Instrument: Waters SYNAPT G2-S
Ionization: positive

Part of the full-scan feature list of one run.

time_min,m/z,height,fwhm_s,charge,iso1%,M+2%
3.45,350.0097,1.9e3,32,-,-,-
3.45,271.1504,7.2e2,23,-,-,-
3.45,135.0442,4.9e2,48,-,-,-
3.45,168.9184,3.9e2,69,-,-,-
3.45,755.3805,3.5e2,44,-,-,-
3.45,221.1153,2.9e2,121,-,-,-
3.45,307.1481,2.5e2,76,-,-,-
3.45,481.2555,2.2e2,20,-,-,-
3.45,381.2216,2.1e2,36,-,-,-
3.45,218.8672,2.0e2,48,-,-,-
3.45,182.9344,2.0e2,43,-,-,-
3.45,121.9577,1.7e2,48,-,-,-
3.53,130.0651,4.0e3,12,-,-,-
3.53,267.1194,4.0e3,28,1,11,-
3.53,239.0882,3.8e3,20,-,-,-
3.53,188.0701,2.7e3,20,-,-,-
3.53,439.1681,1.5e3,60,1,11,32
3.53,118.0648,1.3e3,25,-,-,-
3.53,146.0598,1.0e3,12,-,-,-
3.53,241.0673,8.5e2,31,-,-,-
3.53,207.0987,6.3e2,89,-,-,-
3.53,144.0807,5.4e2,12,-,-,-
3.53,465.2687,3.6e2,28,-,-,-
3.53,217.8597,3.4e2,88,-,-,-
3.53,303.8818,2.4e2,28,-,-,-
3.53,285.8804,2.1e2,49,-,-,-
3.53,308.8633,1.8e2,41,-,-,-
3.53,217.8865,1.5e2,28,-,-,-
3.58,391.2278,2.6e3,20,1,14,-
3.58,223.9067,8.4e2,109,1,17,-
3.58,197.9136,8.3e2,71,-,-,-
3.58,567.3298,4.8e2,31,-,-,-
3.58,214.9184,4.8e2,48,-,-,-
3.58,241.8841,4.1e2,160,-,-,-
3.58,309.1693,3.4e2,48,-,-,-
3.58,385.8386,2.8e2,84,-,-,-
3.58,263.9019,2.7e2,61,-,-,-
3.66,309.9357,1.4e3,128,-,-,-
3.66,411.1952,5.6e2,16,-,-,-
3.66,242.8932,3.8e2,28,-,-,-
